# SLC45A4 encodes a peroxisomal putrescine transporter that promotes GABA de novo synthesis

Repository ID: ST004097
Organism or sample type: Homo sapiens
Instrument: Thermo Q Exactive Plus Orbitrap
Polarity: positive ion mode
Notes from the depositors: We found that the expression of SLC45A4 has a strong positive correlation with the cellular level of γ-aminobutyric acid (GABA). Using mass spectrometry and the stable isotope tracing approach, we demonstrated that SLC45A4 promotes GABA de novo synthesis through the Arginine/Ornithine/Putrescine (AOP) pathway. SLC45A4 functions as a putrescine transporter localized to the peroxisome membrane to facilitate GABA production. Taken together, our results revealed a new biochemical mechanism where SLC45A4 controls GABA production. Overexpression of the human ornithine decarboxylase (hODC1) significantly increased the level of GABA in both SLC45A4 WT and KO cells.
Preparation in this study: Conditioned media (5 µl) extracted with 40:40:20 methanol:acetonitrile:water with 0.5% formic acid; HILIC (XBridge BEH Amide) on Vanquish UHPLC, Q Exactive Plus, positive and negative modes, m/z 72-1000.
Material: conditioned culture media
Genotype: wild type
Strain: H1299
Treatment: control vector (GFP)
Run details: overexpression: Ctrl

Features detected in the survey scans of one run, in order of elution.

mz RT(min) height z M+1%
115.062 3.91 2.3e5 - -
229.987 3.91 5.1e4 - -
176.997 3.92 2.5e5 - -
141.984 3.92 1.9e5 - -
159.970 3.93 1.6e5 - -
158.118 3.93 4.7e4 - -
241.973 3.93 7.0e4 - -
86.061 3.93 4.7e4 - -
183.010 3.95 7.7e4 - -
400.254 3.95 5.0e4 - -
146.981 3.96 7.1e4 - -
183.102 3.96 5.1e4 - -
595.915 3.97 1.8e5 1 46
495.869 3.97 1.7e5 - -
512.896 3.97 1.7e5 - -
577.872 3.97 1.3e5 - -
657.945 3.97 1.2e5 - -
685.849 3.97 7.6e4 - -
89.048 3.97 5.4e4 - -
574.912 3.98 2.7e5 1 26
567.942 3.98 2.0e5 - -
573.912 3.98 1.6e5 - -
586.964 3.98 1.2e5 - -
556.886 3.98 1.1e5 - -
610.931 3.98 9.9e4 - -
203.996 3.98 8.4e4 - -
828.678 3.98 8.3e4 - -
523.863 3.98 6.2e4 - -
140.068 3.98 5.0e4 - -
478.862 3.98 2.0e5 - -
533.887 3.98 1.3e5 - -
385.278 3.98 5.5e4 - -
286.126 3.98 4.5e4 - -
173.129 3.99 1.3e5 - -
289.069 4.00 8.0e4 - -
218.023 4.00 5.4e4 - -
400.255 4.00 5.2e4 - -
258.030 4.00 5.0e4 - -
133.099 4.01 6.0e4 - -
243.002 4.01 4.7e4 - -
248.043 4.02 8.8e4 - -
201.976 4.02 7.5e4 - -
121.125 4.05 5.9e4 - -
457.304 4.05 5.1e4 - -
401.208 4.06 2.0e5 1 27
342.239 4.06 5.5e4 - -
176.140 4.06 2.2e5 - -
335.182 4.07 9.0e4 - -
177.038 4.07 4.5e4 - -
672.409 4.07 4.4e4 - -
540.834 4.08 5.5e4 - -
580.910 4.08 1.7e5 - -
533.886 4.08 1.1e5 - -
556.886 4.08 5.4e4 - -
574.912 4.09 2.8e5 - -
550.915 4.09 2.5e5 - -
612.942 4.09 2.1e5 - -
567.942 4.09 1.6e5 - -
581.919 4.09 1.5e5 - -
478.860 4.09 1.5e5 - -
610.931 4.09 1.0e5 - -
586.964 4.09 9.4e4 - -
521.867 4.09 5.2e4 - -
657.945 4.10 1.3e5 - -
581.899 4.10 5.2e4 - -
542.894 4.10 4.9e4 - -
596.916 4.10 4.6e4 - -
406.280 4.15 2.5e5 - -
492.318 4.15 7.4e4 - -
169.127 4.15 6.1e4 - -
242.100 4.15 6.0e4 - -
393.266 4.15 4.5e4 - -
606.871 4.16 4.5e4 - -
197.122 4.16 4.7e4 - -
550.914 4.20 1.6e5 - -
595.914 4.20 1.3e5 1 37
643.929 4.20 1.2e5 - -
533.885 4.20 8.2e4 - -
536.886 4.20 6.8e4 - -
495.869 4.20 5.5e4 - -
613.945 4.20 5.4e4 - -
544.905 4.20 4.8e4 - -
591.939 4.20 2.6e5 1 30
595.934 4.20 2.5e5 - -
574.912 4.20 2.4e5 1 23
581.921 4.20 1.5e5 - -
610.931 4.20 1.0e5 - -
562.895 4.20 9.2e4 - -
521.868 4.20 6.7e4 - -
512.896 4.20 6.5e4 - -
509.847 4.20 5.7e4 - -
589.964 4.20 5.6e4 - -
616.941 4.20 5.5e4 - -
629.913 4.20 5.4e4 - -
524.863 4.20 5.1e4 - -
446.260 4.20 4.9e4 - -
672.410 4.20 4.8e4 - -
459.304 4.20 4.6e4 - -
524.881 4.20 4.6e4 - -
153.077 4.20 4.5e4 - -
407.284 4.21 5.3e4 - -
527.876 4.21 4.7e4 - -
555.864 4.21 4.6e4 - -
512.859 4.22 5.1e4 - -
572.891 4.22 4.8e4 - -
388.212 4.24 6.3e4 - -
402.118 4.24 4.6e4 - -
259.105 4.24 4.4e4 - -
369.224 4.24 4.6e4 - -
128.954 4.25 6.1e4 - -
182.139 4.25 4.6e4 - -
100.051 4.26 7.7e4 - -
322.186 4.26 5.8e4 - -
353.117 4.26 1.3e5 - -
338.108 4.26 1.1e5 - -
210.185 4.26 4.5e4 - -
402.234 4.27 7.9e4 - -
415.278 4.27 6.6e4 - -
204.102 4.27 6.1e4 - -
606.872 4.27 5.8e4 - -
512.859 4.27 4.9e4 - -
580.910 4.27 4.9e4 - -
524.863 4.27 4.8e4 - -
496.305 4.27 6.8e4 - -
598.928 4.27 5.9e4 - -
629.913 4.27 5.8e4 - -
121.040 4.27 5.4e4 - -
437.291 4.27 4.7e4 - -
84.056 4.28 8.2e4 - -
225.196 4.28 5.3e4 - -
366.140 4.29 1.3e5 - -
172.058 4.30 9.6e4 - -
148.114 4.30 8.9e4 - -
74.061 4.30 5.1e4 - -
127.062 4.30 4.7e4 - -
117.066 4.30 4.6e4 - -
192.123 4.31 7.0e4 - -
291.253 4.31 5.5e4 - -
538.896 4.31 2.5e5 - -
300.114 4.31 6.2e4 - -
247.154 4.31 5.0e4 - -
478.861 4.31 4.9e4 - -
550.875 4.32 1.3e5 - -
595.933 4.32 1.2e5 - -
581.897 4.32 1.0e5 - -
555.866 4.32 7.1e4 - -
559.920 4.32 6.3e4 - -
567.904 4.32 5.6e4 - -
256.264 4.32 4.6e4 - -
580.909 4.32 4.6e4 - -
586.907 4.32 2.9e5 1 19
543.902 4.32 2.9e5 1 18
569.881 4.32 2.5e5 1 19
591.938 4.32 2.3e5 1 31
574.912 4.32 2.0e5 - -
556.909 4.32 1.7e5 - -
358.207 4.32 1.4e5 - -
553.913 4.32 1.2e5 - -
643.929 4.32 1.2e5 - -
550.913 4.32 1.1e5 - -
572.893 4.32 8.6e4 - -
610.931 4.32 7.9e4 - -
521.867 4.32 7.8e4 - -
629.913 4.32 7.7e4 - -
598.929 4.32 7.7e4 - -
533.884 4.32 7.4e4 - -
524.881 4.32 6.8e4 - -
529.886 4.32 6.7e4 - -
527.876 4.32 5.8e4 - -
267.172 4.32 5.8e4 - -
193.108 4.32 5.7e4 - -
153.103 4.32 5.4e4 - -
73.029 4.32 4.7e4 - -
93.022 4.33 6.2e4 - -
181.134 4.33 5.4e4 - -
385.278 4.33 4.4e4 - -
104.075 4.34 6.2e4 - -
145.097 4.34 5.0e4 - -
239.089 4.35 1.2e5 - -
262.113 4.35 7.3e4 - -
238.165 4.35 5.1e4 - -
114.067 4.36 4.4e4 - -
114.103 4.36 2.8e5 - -
235.154 4.36 7.6e4 - -
130.061 4.36 5.9e4 - -
252.181 4.36 5.2e4 - -
120.056 4.37 5.2e4 - -
392.265 4.38 1.0e5 - -
99.056 4.38 8.1e4 - -
141.066 4.38 6.0e4 - -
192.139 4.38 6.0e4 - -
198.186 4.38 5.8e4 - -
306.264 4.38 5.4e4 - -
259.105 4.38 4.4e4 - -
430.266 4.38 4.7e4 - -
101.060 4.39 6.1e4 - -
198.149 4.40 5.3e4 - -
175.097 4.40 4.8e4 - -
393.298 4.41 1.4e5 - -
100.087 4.41 8.1e4 - -
195.186 4.41 4.6e4 - -
257.100 4.41 2.3e5 - -
90.092 4.41 1.5e5 - -
399.178 4.41 1.1e5 - -
226.144 4.41 7.6e4 - -
179.118 4.41 5.5e4 - -
101.071 4.42 2.1e5 - -
152.203 4.42 2.0e5 - -
106.087 4.42 1.4e5 - -
265.177 4.42 1.3e5 - -
221.140 4.42 1.0e5 - -
219.110 4.42 9.8e4 - -
264.254 4.42 5.6e4 - -
177.038 4.42 5.3e4 - -
120.102 4.42 4.8e4 - -
177.112 4.42 4.7e4 - -
174.113 4.42 4.6e4 - -
150.179 4.42 4.4e4 - -
103.087 4.43 1.0e5 - -
186.113 4.43 5.1e4 - -
111.067 4.43 6.5e4 - -
167.118 4.43 6.1e4 - -
474.249 4.43 5.1e4 - -
267.196 4.43 4.9e4 - -
323.197 4.43 4.8e4 - -
206.139 4.44 1.3e5 - -
301.213 4.44 6.9e4 - -
521.867 4.44 6.2e4 - -
183.077 4.44 6.2e4 - -
629.913 4.44 5.7e4 - -
278.212 4.44 5.6e4 - -
247.227 4.44 5.4e4 - -
222.149 4.44 5.0e4 - -
207.124 4.44 4.9e4 - -
567.902 4.44 4.9e4 - -
210.185 4.44 4.6e4 - -
253.191 4.44 4.4e4 - -
529.886 4.44 6.9e4 - -
185.129 4.44 6.3e4 - -
115.076 4.44 6.2e4 - -
270.279 4.44 5.5e4 - -
544.904 4.44 5.4e4 - -
157.170 4.44 5.2e4 - -
591.938 4.45 2.1e5 1 33
574.912 4.45 1.8e5 - -
156.139 4.45 1.6e5 - -
610.932 4.45 7.7e4 - -
509.847 4.45 7.6e4 - -
562.895 4.45 6.8e4 - -
533.884 4.45 6.8e4 - -
254.124 4.45 5.9e4 - -
107.071 4.45 5.7e4 - -
574.943 4.45 5.4e4 - -
247.154 4.45 5.4e4 - -
393.266 4.45 5.2e4 - -
437.291 4.45 4.9e4 - -
158.191 4.45 4.5e4 - -
559.921 4.45 4.4e4 - -
314.181 4.45 2.8e5 1 14
512.860 4.45 8.2e4 - -
524.882 4.45 6.3e4 - -
266.175 4.45 5.0e4 - -
295.159 4.45 4.7e4 - -
146.081 4.45 4.5e4 - -
280.175 4.45 4.5e4 - -
200.128 4.46 1.2e5 - -
195.149 4.46 5.8e4 - -
179.128 4.46 5.5e4 - -
228.196 4.46 5.4e4 - -
123.081 4.46 4.9e4 - -
167.013 4.47 9.8e4 - -
492.317 4.47 2.4e5 1 31
363.228 4.47 5.6e4 - -
172.097 4.47 5.6e4 - -
248.043 4.47 5.5e4 - -
126.067 4.47 5.5e4 - -
680.480 4.47 5.4e4 - -
88.040 4.47 5.3e4 - -
430.265 4.47 4.7e4 - -
316.126 4.47 4.7e4 - -
185.081 4.48 6.5e4 - -
156.102 4.48 5.8e4 - -
112.113 4.48 5.7e4 - -
174.149 4.48 5.7e4 - -
243.065 4.48 5.2e4 - -
155.076 4.48 4.5e4 - -
148.097 4.48 1.4e5 - -
135.003 4.48 7.2e4 - -
235.118 4.48 6.7e4 - -
202.144 4.48 5.9e4 - -
400.254 4.48 5.1e4 - -
184.986 4.48 5.0e4 - -
168.138 4.48 4.7e4 - -
245.095 4.49 8.7e4 - -
203.092 4.49 7.8e4 - -
188.128 4.49 5.3e4 - -
228.962 4.49 4.5e4 - -
133.099 4.49 7.1e4 - -
184.133 4.49 5.0e4 - -
158.118 4.50 1.6e5 - -
183.102 4.50 5.5e4 - -
175.108 4.50 4.9e4 - -
244.998 4.50 6.1e4 - -
139.087 4.50 4.8e4 - -
86.061 4.51 5.7e4 - -
605.867 4.51 5.4e4 - -
542.894 4.51 5.2e4 - -
584.918 4.51 4.5e4 - -
615.941 4.51 4.5e4 - -
209.129 4.52 5.9e4 - -
132.054 4.52 5.5e4 - -
256.155 4.52 5.1e4 - -
207.124 4.52 4.5e4 - -
141.102 4.52 4.5e4 - -
324.202 4.52 4.4e4 - -
253.128 4.52 2.0e5 - -
179.057 4.52 4.7e4 - -
140.046 4.53 5.7e4 - -
357.088 4.56 1.7e5 - -
523.863 4.57 2.4e5 - -
543.902 4.57 1.1e5 - -
619.883 4.57 5.9e4 - -
430.266 4.57 5.5e4 - -
241.148 4.57 4.7e4 - -
556.886 4.57 4.5e4 - -
581.919 4.58 1.7e5 - -
526.875 4.58 1.3e5 - -
533.885 4.58 1.1e5 - -
478.860 4.58 9.5e4 - -
586.964 4.58 7.4e4 - -
610.932 4.58 7.3e4 - -
289.101 4.58 5.3e4 - -
606.872 4.58 4.6e4 - -
262.113 4.58 4.4e4 - -
574.912 4.58 2.3e5 1 32
550.914 4.58 2.0e5 - -
612.941 4.58 1.2e5 - -
420.280 4.58 1.1e5 - -
567.941 4.58 1.1e5 - -
586.907 4.58 7.9e4 - -
495.868 4.58 6.3e4 - -
562.895 4.58 6.0e4 - -
605.866 4.58 5.1e4 - -
415.278 4.58 4.9e4 - -
588.959 4.59 2.9e5 1 23
573.912 4.59 7.5e4 - -
657.945 4.59 6.5e4 - -
512.896 4.59 6.1e4 - -
222.113 4.59 5.1e4 - -
160.097 4.63 7.9e4 - -
595.914 4.65 6.5e4 - -
388.212 4.65 4.5e4 - -
595.935 4.65 2.1e5 - -
564.890 4.72 1.6e5 - -
523.863 4.72 1.1e5 - -
610.931 4.72 7.4e4 - -
619.882 4.72 7.3e4 - -
595.914 4.72 7.0e4 - -
512.896 4.72 6.0e4 - -
495.869 4.72 5.6e4 - -
828.677 4.72 5.3e4 - -
657.944 4.72 5.1e4 - -
556.886 4.72 4.8e4 - -
586.964 4.72 4.6e4 - -
574.912 4.72 2.7e5 1 24
550.914 4.72 1.7e5 - -
612.941 4.72 1.2e5 1 37
567.941 4.72 1.1e5 - -
533.885 4.72 9.2e4 - -
581.918 4.72 7.4e4 - -
209.102 4.73 2.9e5 - -
588.959 4.73 2.6e5 1 19
226.129 4.73 1.6e5 - -
478.860 4.73 9.3e4 - -
573.912 4.73 7.4e4 - -
256.014 4.73 7.0e4 - -
166.053 4.73 6.5e4 - -
293.196 4.73 5.8e4 - -
220.118 4.74 1.4e5 - -
242.100 4.74 8.9e4 - -
375.099 4.74 2.1e5 - -
307.111 4.75 6.4e4 - -
104.053 4.77 1.3e5 - -
102.038 4.77 1.0e5 - -
148.043 4.77 7.0e4 - -
152.054 4.78 1.3e5 - -
355.113 4.78 6.4e4 - -
187.058 4.79 8.7e4 - -
478.860 4.80 5.7e4 - -
573.911 4.80 4.7e4 - -
95.025 4.80 4.5e4 - -
133.983 4.83 1.5e5 - -
591.938 4.85 2.4e5 1 36
574.912 4.85 1.9e5 - -
550.913 4.85 1.1e5 - -
533.884 4.85 8.0e4 - -
610.932 4.86 7.8e4 - -
229.987 4.87 5.9e4 - -
680.480 4.87 5.3e4 - -
227.992 4.88 1.5e5 - -
